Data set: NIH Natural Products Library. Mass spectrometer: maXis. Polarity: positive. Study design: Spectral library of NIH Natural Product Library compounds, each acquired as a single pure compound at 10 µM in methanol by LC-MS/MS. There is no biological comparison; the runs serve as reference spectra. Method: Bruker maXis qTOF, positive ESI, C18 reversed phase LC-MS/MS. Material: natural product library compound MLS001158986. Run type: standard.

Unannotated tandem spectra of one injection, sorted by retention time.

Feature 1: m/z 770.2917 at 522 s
#M/Z, Abundance
108.0815, 100
109.0778, 42
226.9509, 37
388.2414, 36
685.4330, 24
438.7634, 23
345.2231, 19
303.2059, 16
416.2110, 16
767.6442, 15
362.9184, 15
495.2515, 15
552.0528, 15
552.3334, 15
686.4329, 15
389.2342, 14
346.2180, 13
179.0701, 13

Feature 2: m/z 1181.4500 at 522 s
#M/Z, Abundance
519.3647, 100
520.3655, 31
521.3715, 10
685.4370, 9
407.2385, 8
686.4277, 4

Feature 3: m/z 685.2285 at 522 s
#M/Z, Abundance
519.3615, 100

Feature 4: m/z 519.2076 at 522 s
#M/Z, Abundance
407.2392, 100
295.1103, 17
517.3782, 15
408.2387, 13
409.2577, 10
463.2974, 6
279.2779, 6
237.1517, 6
119.0912, 5
377.7919, 5
109.9913, 5
389.8163, 5
475.3394, 5
515.1769, 5
180.0755, 4
401.7778, 4
274.3308, 4
351.1794, 4

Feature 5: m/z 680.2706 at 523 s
#M/Z, Abundance
495.2659, 100
439.2021, 76
551.3331, 71
496.2675, 59
607.3853, 50
552.3318, 48
440.2091, 37
320.1502, 30
609.3886, 25
383.1411, 23
677.4398, 22
608.4058, 22
520.3780, 20
327.0762, 19
678.4874, 16
439.1511, 15
666.4424, 15
664.4547, 13

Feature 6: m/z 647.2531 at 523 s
#M/Z, Abundance
536.3259, 100
645.4938, 89
594.6985, 68
535.3107, 49
155.0686, 47
405.1959, 47
589.5939, 45
293.0538, 43
319.1907, 43
238.9050, 42
392.3077, 41
439.4348, 41
155.0042, 41
184.8880, 41
423.1877, 41
121.0098, 40
138.0109, 40
363.1855, 40

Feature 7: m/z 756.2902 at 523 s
#M/Z, Abundance
647.4494, 100
685.4334, 76
686.4422, 65
536.3228, 44
687.4288, 43
669.4336, 41
535.3245, 40
405.1861, 36
648.4575, 31
688.4177, 31
753.9311, 31
320.1443, 30
560.8177, 30
265.9589, 28
471.2222, 27
256.1349, 26
472.2601, 26
293.0538, 25

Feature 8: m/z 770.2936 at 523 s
#M/Z, Abundance
108.0811, 100
226.9502, 67
388.2386, 23
700.4584, 18
227.9678, 17
746.2726, 16
214.9608, 15
304.8288, 14
685.4415, 14
194.9976, 14
587.1848, 14
625.3801, 14
109.0807, 14
446.3499, 14
480.5132, 14
246.1451, 13
248.1664, 13
446.2364, 13

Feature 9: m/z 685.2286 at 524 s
#M/Z, Abundance
685.4351, 100
685.2394, 1

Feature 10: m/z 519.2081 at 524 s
#M/Z, Abundance
407.2405, 100
408.2397, 45
517.3691, 40
158.9640, 15
295.1133, 15
449.2010, 12
467.4364, 12
371.2133, 12
463.3083, 11
385.1775, 11
221.1530, 10
296.1141, 9
462.1715, 9
337.3760, 9
369.2067, 9
407.7397, 9
167.8499, 9
226.9502, 9

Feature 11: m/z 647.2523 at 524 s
#M/Z, Abundance
535.3224, 100
423.1985, 50
645.4792, 48
405.1892, 40
517.3093, 37
494.9206, 25
536.3237, 24
135.0045, 24
645.4317, 23
606.0020, 22
116.0527, 22
121.0167, 22
485.0391, 22
138.0038, 21
609.9180, 21
645.3357, 21
152.0253, 21
393.1910, 21

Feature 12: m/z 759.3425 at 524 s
#M/Z, Abundance
647.4445, 100
535.3291, 64
648.4500, 54
756.5236, 43
757.5310, 40
129.9883, 36
757.0090, 33
536.3229, 32
607.3817, 32
757.4589, 32
423.1924, 32
519.3547, 26
305.1694, 25
649.4403, 25
472.3157, 23
757.6570, 23
688.4034, 21
538.5007, 20

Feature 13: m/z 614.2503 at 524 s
#M/Z, Abundance
502.3114, 100
503.3221, 65
390.1864, 40
122.0919, 29
372.1822, 27
504.3181, 22
246.8012, 22
316.1169, 19
558.3648, 19
227.1601, 18
367.7778, 18
499.9587, 18
111.0835, 17
370.2400, 17
612.6884, 17
535.3462, 16
582.4918, 16
107.0843, 16

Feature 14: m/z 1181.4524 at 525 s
#M/Z, Abundance
519.3638, 100
520.3690, 55
407.2419, 16
686.4360, 10
521.3653, 9
341.7808, 9
158.9589, 9
355.6842, 8
685.4812, 8
407.2763, 8
333.9048, 7
233.9136, 7
685.4368, 7
219.8084, 7
430.9103, 7
133.9817, 7
523.2081, 7
260.9400, 7

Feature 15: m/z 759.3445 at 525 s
#M/Z, Abundance
647.4481, 100
648.4514, 51
535.3213, 50
685.4418, 44
757.0128, 38
649.4615, 35
226.9491, 30
517.3405, 30
423.1981, 29
757.5311, 29
696.5119, 25
756.5245, 24
543.1287, 23
756.8404, 22
608.3850, 22
439.2006, 21
554.8473, 21
130.8578, 21

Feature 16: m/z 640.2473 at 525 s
#M/Z, Abundance
283.2630, 100
121.0110, 89
371.1690, 78
153.0050, 72
311.2825, 72
255.2326, 65
183.0252, 62
133.0870, 58
130.9830, 57
606.8900, 57
137.0072, 56
218.9121, 56
231.0763, 54
625.4092, 54
392.3073, 53
155.0189, 52
158.9613, 52
226.9500, 52

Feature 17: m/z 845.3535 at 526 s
#M/Z, Abundance
279.0833, 100
297.0905, 76
785.5900, 58
187.0792, 56
226.9500, 49
673.4504, 47
561.3405, 45
843.6565, 44
182.1915, 42
685.4270, 39
187.1253, 38
562.3530, 37
233.0778, 37
841.5803, 36
843.5829, 36
129.9872, 34
323.2657, 32
733.4559, 30

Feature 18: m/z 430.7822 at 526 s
#M/Z, Abundance
311.2846, 100
158.9643, 79
222.9947, 65
372.1570, 65
312.2883, 60
226.9501, 57
359.1720, 54
243.0571, 52
360.1533, 51
309.2681, 49
310.2734, 49
371.0060, 49
292.8020, 48
386.2169, 44
399.1606, 40
427.2992, 40
428.3448, 33
356.2171, 32

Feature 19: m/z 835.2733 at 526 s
#M/Z, Abundance
173.0772, 100
171.1529, 14
174.0837, 12
226.9474, 12
175.1209, 11
176.1404, 11
114.1182, 9
172.0634, 9
486.1132, 9
164.0910, 8
831.5543, 8
171.1066, 7
703.4256, 7
97.9675, 7
167.1466, 7
832.4991, 7
833.6448, 7
146.0914, 7

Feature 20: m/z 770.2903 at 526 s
#M/Z, Abundance
108.0806, 100
109.0806, 52
686.4455, 44
685.4482, 37
226.9536, 29
438.3107, 28
703.4784, 28
179.1551, 22
164.9870, 20
733.4310, 20
736.4633, 19
750.4860, 19
106.0384, 18
111.0939, 17
597.3071, 17
141.0812, 16
361.2155, 16
749.4449, 16

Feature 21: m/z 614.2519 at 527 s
#M/Z, Abundance
502.3112, 100
390.1851, 43
503.3223, 36
504.3150, 15
372.1761, 15
391.1896, 14
558.3806, 8
590.4640, 8
525.1995, 8
449.6821, 8
559.3855, 7
538.2514, 7
305.9700, 7
463.4861, 7
549.2224, 7
425.0931, 6
612.4156, 6
611.9371, 6

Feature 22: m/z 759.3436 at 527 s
#M/Z, Abundance
647.4472, 100
648.4518, 66
756.5292, 42
535.3201, 41
423.1952, 34
216.9174, 28
536.3348, 28
757.0427, 28
757.5353, 26
405.1826, 25
430.3246, 24
673.4637, 23
757.1970, 21
264.1973, 20
105.0673, 19
424.2220, 19
479.2270, 19
155.1653, 18

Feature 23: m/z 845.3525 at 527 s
#M/Z, Abundance
279.0869, 100
233.0765, 34
205.0843, 27
673.4496, 22
418.3127, 21
261.0728, 21
187.0761, 20
449.2160, 20
787.5510, 20
405.0837, 19
733.4876, 19
297.0892, 19
218.9182, 17
685.4254, 17
189.0954, 17
734.4184, 16
217.0895, 16
787.6069, 16

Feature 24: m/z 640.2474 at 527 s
#M/Z, Abundance
311.2936, 100
283.2599, 87
121.0146, 63
371.1630, 59
192.0214, 58
255.2345, 58
299.1050, 58
585.9122, 58
553.2925, 57
153.0029, 55
278.0917, 55
371.2978, 55
440.2737, 55
137.0065, 54
625.1958, 54
637.8797, 54
356.3452, 53
350.0055, 51

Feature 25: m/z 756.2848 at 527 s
#M/Z, Abundance
535.3188, 100
686.4453, 69
648.4539, 66
687.4344, 59
647.4504, 58
685.4333, 51
423.1947, 48
207.0655, 46
226.9510, 38
673.4800, 32
405.1858, 30
120.9926, 27
495.2661, 27
281.0634, 26
153.0479, 25
254.0704, 25
293.0538, 25
123.0990, 25

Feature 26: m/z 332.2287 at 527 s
#M/Z, Abundance
240.2622, 100
129.9874, 44
300.1693, 36
197.9775, 35
118.0682, 28
247.1047, 28
186.1077, 25
300.1317, 25
177.8152, 24
241.2579, 19
241.1312, 6

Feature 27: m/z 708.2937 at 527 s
#M/Z, Abundance
495.2693, 100
607.3903, 69
551.3422, 60
552.3453, 51
439.2035, 47
440.1982, 47
213.0044, 40
318.1798, 39
620.4028, 39
327.0847, 38
129.9851, 37
206.7935, 37
439.1523, 37
235.1056, 36
403.0713, 36
445.2615, 36
204.1148, 35
662.4970, 33

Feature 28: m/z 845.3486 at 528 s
#M/Z, Abundance
279.0858, 100
297.0963, 78
843.6649, 37
184.1113, 32
261.0760, 32
205.0827, 31
785.5889, 30
186.1266, 29
182.1030, 29
156.8382, 28
348.2428, 26
842.2388, 26
842.6558, 25
459.3008, 24
437.8674, 24
733.4894, 24
843.5305, 24
279.1515, 23

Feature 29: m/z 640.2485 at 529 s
#M/Z, Abundance
391.3006, 100
137.0075, 93
283.2599, 92
311.2865, 88
407.2939, 84
255.2369, 68
371.1740, 67
121.0123, 66
284.2623, 64
606.8843, 64
172.1158, 61
600.5467, 61
96.0778, 59
121.0299, 59
291.1795, 59
419.2210, 59
120.9907, 58
636.9050, 58

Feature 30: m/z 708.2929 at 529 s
#M/Z, Abundance
495.2605, 100
439.2033, 81
705.4971, 69
607.3906, 59
383.1430, 54
551.3346, 40
706.4503, 34
663.4434, 33
482.2030, 31
300.1213, 30
106.0734, 27
279.0865, 27
481.2595, 27
236.9892, 26
413.2804, 26
619.4068, 26
243.9393, 25
261.0847, 25
